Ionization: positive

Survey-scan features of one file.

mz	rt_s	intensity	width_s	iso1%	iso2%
113.964	6	6.0e1	38	-	-
158.966	22	6.6e1	5	-	-
182.961	42	3.6e2	4	-	-
213.915	42	2.2e2	3	-	-
184.960	42	1.3e2	4	-	-
642.876	42	1.3e2	3	-	-
128.020	42	1.3e2	5	-	-
268.948	42	1.3e2	4	-	-
669.830	42	1.1e2	3	-	-
526.894	42	7.7e1	4	-	-
223.989	43	3.9e2	4	-	-
111.009	43	2.7e2	5	-	-
200.974	43	2.7e2	4	-	-
112.007	43	2.6e2	4	-	-
140.961	43	2.3e2	4	-	-
640.877	43	1.8e2	3	-	-
638.880	43	1.7e2	3	-	-
641.875	43	1.6e2	3	-	-
114.988	43	1.5e2	4	-	-
225.987	43	1.5e2	4	-	-
671.829	43	1.4e2	3	-	-
224.991	43	1.4e2	4	-	-
183.963	43	1.2e2	4	-	-
384.928	43	1.1e2	3	-	-
383.926	43	9.6e1	2	-	-
670.829	43	9.3e1	3	-	-
414.884	43	8.3e1	3	-	-
201.974	43	8.0e1	3	-	-
524.898	43	5.8e1	3	-	-
109.999	43	7.4e2	4	-	-
254.943	43	2.0e2	4	-	-
151.037	43	1.0e2	4	-	-
255.944	43	6.7e1	4	-	-
129.035	43	6.5e1	5	-	-
112.970	44	8.8e1	4	-	-
214.920	44	7.9e1	3	-	-
948.560	46	1.1e2	4	-	-
526.752	47	4.1e2	3	-	-
274.874	47	2.8e2	3	-	-
710.650	47	2.4e2	2	-	-
694.680	47	1.5e2	3	-	-
778.639	47	1.5e2	2	-	-
444.792	47	1.3e2	3	-	-
862.595	47	1.2e2	3	-	-
946.555	47	1.2e2	3	-	-
190.913	47	1.0e2	3	-	-
1284.402	47	8.6e1	3	-	-
1282.398	47	7.4e1	2	-	-
1082.472	47	7.3e1	3	-	-
542.723	47	1.5e3	3	8	56
458.764	47	1.2e3	3	6	46
626.688	47	2.9e2	3	-	-
442.793	47	2.8e2	3	-	-
878.569	47	2.1e2	2	-	-
794.611	47	2.0e2	2	-	-
528.754	47	1.9e2	3	-	-
962.531	47	1.9e2	3	-	-
796.610	47	1.9e2	3	-	-
964.532	47	1.8e2	3	-	-
628.689	47	1.8e2	3	-	-
712.648	47	1.7e2	3	-	-
1048.491	47	1.6e2	3	-	-
718.607	47	1.6e2	2	-	-
291.852	47	1.5e2	3	-	-
1046.491	47	1.5e2	3	-	-
1132.446	47	1.4e2	2	-	-
800.566	47	1.3e2	3	-	-
462.765	47	1.2e2	3	-	-
1116.473	47	1.2e2	3	-	-
780.628	47	9.6e1	4	-	-
1216.417	47	9.2e1	2	-	-
1040.486	47	8.5e1	2	-	-
1038.490	47	7.9e1	2	-	-
1006.509	47	6.9e1	2	-	-
1202.430	47	6.8e1	2	-	-
1306.352	47	6.1e1	2	-	-
1294.374	47	6.0e1	2	-	-
1207.428	47	6.0e1	2	-	-
1167.438	47	5.8e1	3	-	-
1536.276	47	5.7e1	3	-	-
290.843	48	3.2e3	4	-	-
206.878	48	1.8e3	4	-	-
292.846	48	1.1e3	3	-	-
122.921	48	1.1e3	4	-	-
208.884	48	5.9e2	3	-	-
374.807	48	2.6e2	3	-	-
124.924	48	2.3e2	3	-	-
880.567	48	2.0e2	3	-	-
294.848	48	1.5e2	3	-	-
464.732	48	1.1e2	2	-	-
1050.478	48	1.0e2	4	-	-
1114.482	48	1.0e2	4	58	-
1300.372	48	9.3e1	2	47	-
1090.450	48	7.5e1	2	-	-
1286.402	48	6.7e1	3	-	-
214.844	49	1.1e2	5	-	-
212.849	49	3.5e2	3	-	-
184.074	50	1.4e2	2	-	-
446.757	50	1.3e2	2	-	-
310.824	50	1.3e2	3	-	-
104.103	50	5.0e2	5	-	-
186.017	51	7.8e1	3	-	-
104.070	51	1.6e2	2	-	-
102.055	51	1.2e2	3	-	-
130.049	52	3.2e2	5	-	-
147.076	52	2.3e2	4	-	-
215.021	52	8.8e1	3	-	-
219.027	53	1.9e2	4	-	-
138.052	54	3.4e2	3	-	-
263.016	55	3.2e2	7	-	-
193.069	55	1.1e2	2	-	-
148.061	56	2.0e2	5	-	-
111.044	56	6.1e1	2	-	-
543.126	56	8.4e2	3	22	-
382.080	56	6.9e2	5	-	-
383.079	56	5.1e2	4	-	-
723.189	56	3.6e2	3	-	-
163.061	56	1.0e2	3	-	-
476.164	56	9.3e1	4	-	-
489.191	56	7.4e1	4	-	-
325.110	57	4.7e2	2	14	-
335.063	57	2.9e2	2	-	-
365.102	57	2.9e2	4	-	-
343.122	57	2.7e2	3	-	-
127.039	57	2.5e2	3	-	-
145.050	57	1.6e2	3	-	-
883.250	57	9.1e1	2	-	-
576.090	57	8.3e1	4	-	-
348.067	57	5.7e2	2	-	-
738.147	57	1.6e2	4	63	-
349.075	57	8.7e1	2	-	-
707.205	57	7.6e1	3	-	-
261.035	57	7.3e1	5	-	-
837.124	58	7.4e1	4	-	-
275.991	58	6.1e1	8	-	-
277.973	67	9.7e1	4	-	-
118.086	78	9.4e1	4	-	-
348.067	78	6.6e2	3	-	-
185.007	82	1.2e2	7	12	-
150.058	86	1.1e2	5	-	-
133.033	86	7.6e1	5	-	-
242.989	88	1.2e2	4	-	-
113.023	88	7.2e1	4	-	-
462.978	88	6.5e1	3	-	-
169.011	89	1.8e2	3	-	-
337.086	89	2.5e2	3	24	-
129.017	90	3.0e2	3	-	-
437.971	90	2.9e2	4	-	-
139.001	90	2.6e2	4	-	-
393.980	90	3.5e2	4	-	-
438.981	90	2.7e2	4	-	-
440.976	90	7.9e1	4	-	-
157.015	91	6.8e1	4	-	-
141.959	101	6.9e1	17	-	-
322.085	109	1.2e2	11	39	-
113.034	111	1.0e2	3	-	-
136.076	113	1.7e2	4	14	-
613.158	113	1.6e2	4	-	-
182.078	113	5.2e2	3	-	-
165.053	113	3.6e2	3	-	-
307.077	113	2.9e2	4	27	-
136.074	113	1.8e2	4	13	-
484.111	113	1.0e2	3	18	-
307.582	113	8.5e1	4	-	-
147.043	113	7.4e1	4	-	-
183.085	113	7.1e1	2	-	-
123.044	113	6.4e1	3	-	-
101.023	114	1.2e2	3	11	-
407.995	114	5.8e1	2	-	-
348.069	118	1.8e2	3	-	-
132.101	118	2.8e2	3	12	-
269.108	119	2.7e2	3	14	-
132.100	124	3.4e2	4	14	-
141.958	127	5.9e1	13	-	-
158.961	127	7.3e1	4	-	-
334.160	128	1.4e2	3	-	-
229.160	130	5.8e1	5	-	-
158.962	132	6.8e1	5	-	-
261.146	132	6.4e1	2	-	-
113.966	143	5.8e1	18	-	-
120.077	154	5.1e2	3	-	-
121.084	154	7.5e1	3	-	-
113.966	158	5.7e1	4	-	-
281.151	161	7.4e1	3	-	-
220.118	163	1.8e2	4	-	-
219.134	164	1.0e2	3	-	-
113.964	167	6.4e1	11	-	-
203.140	172	5.9e1	3	-	-
474.172	176	2.5e2	3	27	-
158.962	180	8.5e1	40	-	-
501.122	184	7.1e1	2	-	-
448.191	189	3.1e2	3	-	-
205.098	192	1.7e2	4	-	-
188.068	193	4.7e2	2	-	-
561.239	196	1.2e2	3	-	-
113.965	201	5.9e1	54	-	-
438.190	215	6.8e1	2	-	-
581.141	217	3.1e3	3	30	8
563.134	217	6.2e1	3	-	-
613.141	217	5.8e1	3	-	-
